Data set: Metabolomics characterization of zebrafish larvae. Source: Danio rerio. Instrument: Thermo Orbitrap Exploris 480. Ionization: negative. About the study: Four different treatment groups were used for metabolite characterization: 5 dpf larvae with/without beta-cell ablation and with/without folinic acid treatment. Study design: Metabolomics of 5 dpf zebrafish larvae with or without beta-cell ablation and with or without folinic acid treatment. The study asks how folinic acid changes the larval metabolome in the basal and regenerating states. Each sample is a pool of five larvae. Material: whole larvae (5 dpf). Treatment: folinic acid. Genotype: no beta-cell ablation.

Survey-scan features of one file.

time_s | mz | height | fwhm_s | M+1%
431 | 125.007 | 8.3e4 | 3 | -
432 | 151.043 | 5.0e5 | 5 | -
432 | 121.082 | 3.7e5 | 5 | -
432 | 473.225 | 3.6e5 | 3 | 24
432 | 138.971 | 2.3e5 | 3 | -
432 | 873.393 | 2.3e5 | 3 | 133
432 | 154.018 | 2.1e5 | 5 | -
432 | 124.002 | 1.7e5 | 9 | -
432 | 350.095 | 1.5e5 | 3 | -
432 | 302.099 | 1.2e5 | 5 | -
432 | 72.009 | 1.0e5 | 3 | -
432 | 136.033 | 9.6e4 | 12 | -
432 | 150.040 | 9.1e4 | 5 | -
432 | 146.082 | 7.7e4 | 5 | -
432 | 317.086 | 3.7e5 | 4 | -
432 | 227.091 | 2.2e5 | 5 | -
432 | 379.111 | 1.7e5 | 5 | -
432 | 264.036 | 1.5e5 | 5 | -
432 | 240.038 | 1.4e5 | 3 | -
432 | 243.062 | 1.3e5 | 4 | -
432 | 304.061 | 9.5e4 | 3 | -
432 | 372.116 | 8.5e4 | 3 | -
432 | 177.040 | 7.8e4 | 5 | -
433 | 392.673 | 5.0e5 | 3 | 36
433 | 78.959 | 4.1e5 | 3 | -
433 | 89.036 | 4.1e5 | 5 | -
433 | 456.210 | 3.8e5 | 4 | 21
433 | 345.079 | 3.6e5 | 5 | -
433 | 362.115 | 2.9e5 | 4 | -
433 | 351.102 | 2.5e5 | 3 | -
433 | 359.156 | 2.2e5 | 5 | -
433 | 299.103 | 2.1e5 | 3 | -
433 | 399.046 | 1.7e5 | 3 | -
433 | 370.137 | 1.6e5 | 3 | -
433 | 471.209 | 1.6e5 | 3 | -
433 | 429.087 | 1.5e5 | 3 | -
433 | 260.969 | 1.5e5 | 9 | -
433 | 857.719 | 9.8e4 | 3 | 102
433 | 553.262 | 9.7e4 | 4 | -
433 | 278.052 | 7.8e4 | 4 | -
433 | 528.231 | 7.4e4 | 3 | -
433 | 151.040 | 7.1e4 | 11 | -
433 | 158.021 | 6.8e4 | 5 | -
434 | 129.019 | 4.7e5 | 11 | -
434 | 701.154 | 4.2e5 | 4 | -
434 | 316.034 | 3.1e5 | 3 | -
434 | 399.680 | 3.0e5 | 3 | 51
434 | 309.110 | 2.8e5 | 4 | -
434 | 255.014 | 2.8e5 | 3 | -
434 | 388.173 | 2.7e5 | 3 | -
434 | 285.073 | 2.6e5 | 3 | -
434 | 677.330 | 2.6e5 | 4 | -
434 | 459.210 | 1.7e5 | 4 | -
434 | 173.093 | 1.6e5 | 5 | -
434 | 554.246 | 1.5e5 | 4 | -
434 | 700.151 | 1.4e5 | 3 | -
434 | 544.262 | 1.1e5 | 3 | -
434 | 433.593 | 9.7e4 | 5 | -
434 | 521.148 | 9.4e4 | 4 | -
434 | 676.327 | 9.1e4 | 3 | -
434 | 277.086 | 8.8e4 | 3 | -
434 | 115.015 | 8.1e4 | 4 | -
434 | 376.190 | 8.0e4 | 3 | -
434 | 308.099 | 6.0e5 | 3 | -
434 | 147.030 | 5.9e5 | 13 | -
434 | 347.049 | 5.7e5 | 3 | -
434 | 223.046 | 4.9e5 | 4 | -
434 | 492.713 | 4.6e5 | 3 | 46
434 | 165.040 | 4.0e5 | 5 | -
434 | 172.958 | 3.4e5 | 2 | -
434 | 412.078 | 3.3e5 | 4 | -
434 | 448.590 | 3.3e5 | 5 | -
434 | 549.230 | 2.7e5 | 3 | 46
434 | 349.070 | 2.6e5 | 3 | -
434 | 476.091 | 2.6e5 | 3 | -
434 | 272.161 | 2.6e5 | 3 | -
434 | 419.702 | 2.3e5 | 3 | 34
434 | 283.022 | 2.2e5 | 3 | -
434 | 448.088 | 1.9e5 | 5 | -
434 | 298.024 | 1.8e5 | 4 | -
434 | 120.070 | 1.7e5 | 3 | -
434 | 356.183 | 1.7e5 | 4 | -
434 | 301.118 | 1.5e5 | 3 | -
434 | 585.252 | 1.5e5 | 3 | -
434 | 464.202 | 1.5e5 | 3 | -
434 | 297.016 | 1.5e5 | 3 | -
434 | 342.167 | 1.3e5 | 7 | -
434 | 374.157 | 1.2e5 | 5 | -
434 | 256.089 | 1.1e5 | 3 | -
434 | 219.015 | 1.1e5 | 9 | -
434 | 316.151 | 1.1e5 | 6 | -
434 | 312.073 | 9.7e4 | 3 | -
434 | 548.227 | 8.5e4 | 3 | -
434 | 119.017 | 8.3e4 | 5 | -
434 | 192.023 | 7.9e4 | 5 | -
434 | 158.939 | 7.6e4 | 3 | -
434 | 373.100 | 6.6e4 | 3 | -
434 | 182.084 | 6.4e4 | 3 | -
434 | 159.030 | 6.1e4 | 4 | -
434 | 213.124 | 6.1e4 | 5 | -
435 | 360.071 | 5.9e5 | 4 | -
435 | 394.038 | 5.7e5 | 3 | -
435 | 313.995 | 5.4e5 | 3 | -
435 | 393.129 | 5.3e5 | 3 | -
435 | 485.705 | 5.2e5 | 3 | 59
435 | 457.194 | 4.2e5 | 3 | 55
435 | 195.051 | 3.8e5 | 8 | -
435 | 271.926 | 3.5e5 | 5 | -
435 | 376.064 | 3.4e5 | 3 | -
435 | 218.034 | 3.2e5 | 5 | -
435 | 344.015 | 3.1e5 | 3 | -
435 | 182.013 | 3.0e5 | 3 | -
435 | 534.082 | 2.8e5 | 3 | -
435 | 381.108 | 2.4e5 | 3 | -
435 | 475.130 | 2.3e5 | 3 | -
435 | 136.024 | 2.3e5 | 4 | -
435 | 360.178 | 2.0e5 | 3 | -
435 | 312.558 | 1.9e5 | 3 | -
435 | 380.022 | 1.7e5 | 5 | -
435 | 411.577 | 1.6e5 | 3 | -
435 | 156.997 | 1.5e5 | 5 | -
435 | 392.052 | 1.4e5 | 3 | -
435 | 391.122 | 1.4e5 | 3 | -
435 | 325.055 | 1.4e5 | 3 | -
435 | 176.949 | 1.3e5 | 5 | -
435 | 287.020 | 1.2e5 | 3 | -
435 | 392.125 | 1.1e5 | 3 | -
435 | 530.246 | 1.1e5 | 3 | -
435 | 216.979 | 1.0e5 | 3 | -
435 | 359.068 | 1.0e5 | 3 | -
435 | 515.136 | 9.8e4 | 4 | -
435 | 396.128 | 9.4e4 | 3 | -
435 | 481.107 | 9.0e4 | 3 | -
435 | 203.020 | 8.7e4 | 5 | -
435 | 300.157 | 8.3e4 | 4 | -
435 | 187.109 | 7.7e4 | 5 | -
435 | 628.056 | 7.7e4 | 3 | -
436 | 452.223 | 6.4e5 | 4 | -
436 | 363.019 | 3.4e5 | 3 | -
436 | 377.166 | 3.4e5 | 5 | -
436 | 625.119 | 3.3e5 | 3 | -
436 | 382.038 | 3.1e5 | 3 | -
436 | 347.013 | 3.1e5 | 4 | -
436 | 174.005 | 3.0e5 | 5 | -
436 | 331.947 | 2.8e5 | 3 | -
436 | 347.025 | 2.8e5 | 3 | -
436 | 310.036 | 2.7e5 | 3 | -
436 | 404.975 | 2.6e5 | 3 | -
436 | 519.064 | 2.3e5 | 3 | -
436 | 169.994 | 2.3e5 | 5 | -
436 | 263.071 | 2.2e5 | 4 | -
436 | 233.963 | 2.0e5 | 3 | -
436 | 98.972 | 1.9e5 | 5 | -
436 | 567.141 | 1.9e5 | 3 | -
436 | 168.991 | 1.8e5 | 3 | -
436 | 334.120 | 1.4e5 | 3 | -
436 | 178.945 | 1.2e5 | 3 | -
436 | 243.099 | 1.2e5 | 3 | -
436 | 843.715 | 1.0e5 | 3 | 142
436 | 461.128 | 9.2e4 | 3 | -
436 | 305.019 | 6.1e4 | 3 | -
436 | 329.990 | 6.1e5 | 5 | -
436 | 339.983 | 5.1e5 | 4 | -
436 | 613.140 | 4.8e5 | 5 | 27
436 | 413.043 | 4.2e5 | 7 | -
436 | 507.061 | 3.3e5 | 3 | -
436 | 412.112 | 3.2e5 | 5 | -
436 | 259.076 | 2.8e5 | 4 | -
436 | 285.945 | 2.5e5 | 3 | -
436 | 451.221 | 2.2e5 | 4 | -
436 | 295.094 | 1.7e5 | 3 | -
436 | 376.163 | 1.2e5 | 4 | -
436 | 322.045 | 1.0e5 | 3 | -
436 | 237.007 | 9.0e4 | 3 | -
436 | 336.058 | 6.3e4 | 4 | -
437 | 93.009 | 4.0e5 | 18 | -
438 | 302.148 | 6.2e5 | 3 | -
438 | 333.049 | 5.6e5 | 4 | -
438 | 323.029 | 3.7e5 | 4 | -
438 | 479.085 | 3.6e5 | 4 | -
438 | 491.106 | 3.2e5 | 3 | -
438 | 325.068 | 2.4e5 | 3 | -
438 | 343.139 | 1.8e5 | 6 | -
438 | 244.130 | 1.7e5 | 7 | -
438 | 407.036 | 9.7e4 | 4 | -
438 | 361.062 | 6.7e5 | 5 | -
438 | 285.113 | 5.8e5 | 5 | -
438 | 491.055 | 4.9e5 | 3 | -
438 | 367.954 | 4.9e5 | 3 | -
438 | 297.086 | 4.8e5 | 4 | -
438 | 154.975 | 4.5e5 | 6 | -
438 | 140.987 | 4.1e5 | 8 | -
438 | 358.084 | 3.8e5 | 3 | -
438 | 673.269 | 3.3e5 | 5 | -
438 | 238.964 | 2.9e5 | 3 | -
438 | 347.039 | 2.7e5 | 4 | -
438 | 186.992 | 2.6e5 | 11 | -
438 | 316.091 | 2.5e5 | 3 | -
438 | 267.962 | 2.2e5 | 3 | -
438 | 478.052 | 1.7e5 | 3 | -
438 | 272.089 | 1.7e5 | 4 | -
438 | 178.973 | 1.5e5 | 5 | -
438 | 268.974 | 1.4e5 | 3 | -
438 | 114.933 | 1.1e5 | 3 | -
438 | 366.044 | 9.7e4 | 3 | -
439 | 117.046 | 1.9e5 | 22 | -
439 | 161.022 | 1.1e5 | 9 | -
440 | 332.006 | 3.9e5 | 4 | -
440 | 523.999 | 3.2e5 | 6 | -
440 | 326.989 | 3.1e5 | 4 | -
440 | 336.131 | 3.1e5 | 5 | -
440 | 133.046 | 2.8e5 | 6 | -
440 | 324.094 | 2.3e5 | 4 | -
440 | 267.953 | 2.0e5 | 3 | -
440 | 440.038 | 1.8e5 | 3 | -
440 | 529.134 | 1.7e5 | 3 | -
440 | 279.038 | 1.6e5 | 5 | -
440 | 119.035 | 6.2e5 | 8 | -
440 | 289.995 | 6.1e5 | 3 | -
440 | 282.050 | 6.1e5 | 6 | -
440 | 245.097 | 5.9e5 | 8 | -
440 | 730.077 | 5.4e5 | 3 | -
440 | 120.981 | 5.2e5 | 7 | -
440 | 211.026 | 5.2e5 | 7 | -
440 | 154.064 | 4.6e5 | 5 | -
440 | 714.994 | 4.5e5 | 4 | -
440 | 239.077 | 4.1e5 | 7 | -
440 | 509.065 | 3.8e5 | 5 | -
440 | 167.066 | 3.6e5 | 7 | -
440 | 74.024 | 3.4e5 | 7 | -
440 | 277.024 | 3.2e5 | 3 | -
440 | 517.113 | 3.1e5 | 4 | -
440 | 130.062 | 3.0e5 | 8 | -
440 | 285.069 | 2.7e5 | 4 | -
440 | 147.043 | 2.6e5 | 5 | -
440 | 637.059 | 2.2e5 | 4 | -
440 | 363.095 | 2.0e5 | 4 | -
440 | 357.082 | 1.9e5 | 3 | -
440 | 387.972 | 1.6e5 | 3 | -
440 | 428.027 | 1.6e5 | 11 | -
441 | 118.041 | 4.0e5 | 7 | -
441 | 632.100 | 3.6e5 | 3 | -
441 | 225.062 | 3.3e5 | 6 | -
441 | 284.041 | 2.9e5 | 7 | -
441 | 71.014 | 2.5e5 | 9 | -
441 | 724.207 | 2.4e5 | 3 | -
441 | 227.079 | 1.8e5 | 7 | -
441 | 129.056 | 1.6e5 | 5 | -
442 | 231.082 | 6.2e5 | 6 | -
442 | 123.048 | 3.9e5 | 6 | -
442 | 581.090 | 3.8e5 | 7 | -
442 | 334.880 | 3.2e5 | 8 | -
442 | 822.183 | 2.6e5 | 3 | -
442 | 236.903 | 2.6e5 | 7 | -
442 | 196.941 | 2.4e5 | 6 | -
442 | 142.975 | 2.3e5 | 11 | -
442 | 216.051 | 2.2e5 | 5 | -
442 | 309.074 | 1.7e5 | 5 | -
442 | 161.046 | 3.7e5 | 7 | -
442 | 105.038 | 3.4e5 | 7 | -
442 | 113.024 | 3.0e5 | 7 | -
442 | 75.534 | 2.7e5 | 5 | -
443 | 89.024 | 6.2e5 | 9 | -
443 | 238.128 | 4.5e5 | 4 | -
443 | 709.124 | 3.9e5 | 5 | -
443 | 604.275 | 3.8e5 | 3 | -
443 | 324.117 | 3.8e5 | 4 | -
443 | 641.091 | 3.7e5 | 150 | -
443 | 511.165 | 3.1e5 | 3 | -
443 | 289.985 | 3.1e5 | 6 | -
443 | 610.144 | 3.1e5 | 4 | -
443 | 285.058 | 3.0e5 | 7 | -
443 | 149.055 | 3.0e5 | 7 | -
443 | 475.143 | 2.9e5 | 6 | -
443 | 196.062 | 2.8e5 | 6 | -
443 | 298.122 | 2.7e5 | 4 | -
443 | 382.101 | 2.6e5 | 5 | -
443 | 184.073 | 2.5e5 | 8 | -
443 | 281.115 | 2.3e5 | 4 | -
443 | 175.946 | 1.7e5 | 11 | -
443 | 236.023 | 1.6e5 | 5 | -
443 | 143.035 | 1.5e5 | 7 | -
443 | 254.950 | 1.5e5 | 9 | -
444 | 88.040 | 5.7e5 | 7 | -
444 | 429.163 | 5.5e5 | 5 | -
444 | 419.032 | 5.2e5 | 5 | -
444 | 402.098 | 4.5e5 | 3 | -
444 | 807.100 | 3.4e5 | 5 | -
444 | 97.959 | 3.2e5 | 5 | -
444 | 360.141 | 3.1e5 | 6 | -
444 | 112.052 | 2.6e5 | 17 | -
444 | 103.015 | 1.9e5 | 41 | -
444 | 226.177 | 1.4e5 | 10 | -
444 | 643.087 | 1.4e5 | 6 | -
444 | 196.933 | 6.4e5 | 5 | -
444 | 669.206 | 4.9e5 | 4 | 123
444 | 196.923 | 4.3e5 | 4 | -
444 | 197.102 | 3.8e5 | 5 | -
444 | 397.102 | 3.5e5 | 6 | -
444 | 367.086 | 3.0e5 | 4 | -
444 | 415.147 | 2.8e5 | 3 | -
444 | 289.010 | 2.7e5 | 3 | -
444 | 257.142 | 2.3e5 | 9 | -
444 | 275.088 | 2.0e5 | 4 | -
445 | 283.069 | 6.6e5 | 3 | -
445 | 266.055 | 6.5e5 | 3 | -
445 | 390.900 | 6.4e5 | 3 | -
445 | 596.068 | 5.8e5 | 4 | -
445 | 579.028 | 4.5e5 | 3 | -
445 | 241.012 | 4.3e5 | 3 | -
445 | 178.940 | 4.3e5 | 9 | -
445 | 137.041 | 4.0e5 | 5 | -
445 | 216.928 | 4.0e5 | 10 | -
445 | 618.713 | 3.9e5 | 5 | -
445 | 287.129 | 3.9e5 | 3 | -
445 | 186.965 | 3.8e5 | 4 | -
445 | 247.094 | 3.8e5 | 3 | -
445 | 351.091 | 3.5e5 | 3 | -
445 | 414.033 | 3.4e5 | 5 | -
445 | 694.043 | 3.3e5 | 4 | -
445 | 294.928 | 3.1e5 | 6 | -
445 | 314.905 | 3.1e5 | 5 | -
445 | 258.038 | 3.0e5 | 3 | -
445 | 377.070 | 2.9e5 | 4 | -
445 | 348.105 | 2.9e5 | 3 | -
445 | 549.109 | 2.8e5 | 2 | -
445 | 554.618 | 2.6e5 | 3 | -
445 | 413.015 | 2.4e5 | 3 | -
445 | 156.991 | 2.4e5 | 11 | -
445 | 505.012 | 2.2e5 | 3 | -
445 | 769.115 | 2.0e5 | 3 | -
445 | 742.068 | 2.0e5 | 3 | -
445 | 333.063 | 1.6e5 | 5 | -
445 | 265.051 | 1.5e5 | 3 | -
445 | 278.950 | 1.2e5 | 4 | -
446 | 412.870 | 6.2e5 | 4 | -
446 | 770.117 | 4.7e5 | 4 | -
446 | 233.078 | 4.7e5 | 4 | -
446 | 246.073 | 4.6e5 | 4 | -
446 | 442.017 | 3.1e5 | 5 | -
446 | 344.005 | 3.0e5 | 5 | -
446 | 274.104 | 2.9e5 | 3 | -
446 | 387.010 | 2.7e5 | 3 | -
446 | 432.043 | 2.6e5 | 3 | -
446 | 413.043 | 2.6e5 | 4 | -
446 | 604.070 | 1.7e5 | 3 | -
446 | 492.007 | 1.7e5 | 3 | -
446 | 321.087 | 1.4e5 | 3 | -
446 | 368.584 | 1.2e5 | 4 | -
446 | 320.110 | 9.0e4 | 6 | -
446 | 258.927 | 9.0e4 | 5 | -
446 | 205.989 | 2.0e5 | 3 | -
447 | 689.149 | 5.7e5 | 3 | -
447 | 603.965 | 5.7e5 | 4 | -
447 | 108.013 | 5.5e5 | 4 | -
447 | 540.054 | 5.0e5 | 4 | -
447 | 787.125 | 4.2e5 | 4 | -
447 | 260.089 | 4.2e5 | 3 | -
447 | 276.937 | 3.6e5 | 4 | -
447 | 184.002 | 3.5e5 | 5 | -
447 | 319.973 | 3.4e5 | 5 | -
447 | 520.004 | 3.4e5 | 5 | -
447 | 723.912 | 3.0e5 | 4 | -
447 | 243.099 | 2.5e5 | 5 | -
447 | 314.893 | 2.3e5 | 4 | -
447 | 559.086 | 2.2e5 | 3 | -
447 | 254.959 | 2.0e5 | 5 | -
447 | 415.047 | 1.9e5 | 3 | -
447 | 688.146 | 1.9e5 | 3 | -
447 | 178.973 | 1.6e5 | 5 | -
447 | 296.056 | 1.5e5 | 3 | -
447 | 319.044 | 1.5e5 | 3 | -
447 | 300.455 | 1.3e5 | 3 | -
447 | 454.976 | 1.3e5 | 3 | -
447 | 301.953 | 1.3e5 | 3 | -
447 | 272.110 | 1.3e5 | 3 | -
447 | 201.040 | 1.2e5 | 5 | -
447 | 361.953 | 1.0e5 | 3 | -
447 | 80.002 | 1.0e5 | 7 | -
447 | 372.082 | 9.4e4 | 3 | -
447 | 207.015 | 9.3e4 | 5 | -
447 | 589.979 | 8.2e4 | 3 | -
448 | 184.010 | 6.3e5 | 14 | -
448 | 587.979 | 6.2e5 | 3 | -
448 | 313.463 | 5.1e5 | 4 | -
448 | 196.895 | 5.0e5 | 5 | -
448 | 227.104 | 4.9e5 | 5 | -
448 | 219.023 | 3.9e5 | 3 | -
448 | 286.478 | 3.6e5 | 5 | -
448 | 445.053 | 3.6e5 | 4 | -
448 | 238.981 | 3.6e5 | 5 | 17
448 | 198.983 | 3.5e5 | 11 | -
448 | 292.488 | 3.4e5 | 3 | 24
448 | 516.973 | 3.3e5 | 3 | 71
448 | 264.039 | 2.8e5 | 3 | -
448 | 264.474 | 2.6e5 | 4 | -
448 | 318.143 | 2.5e5 | 4 | -
448 | 209.030 | 2.4e5 | 9 | -
448 | 165.040 | 2.1e5 | 6 | -
448 | 270.985 | 2.1e5 | 4 | -
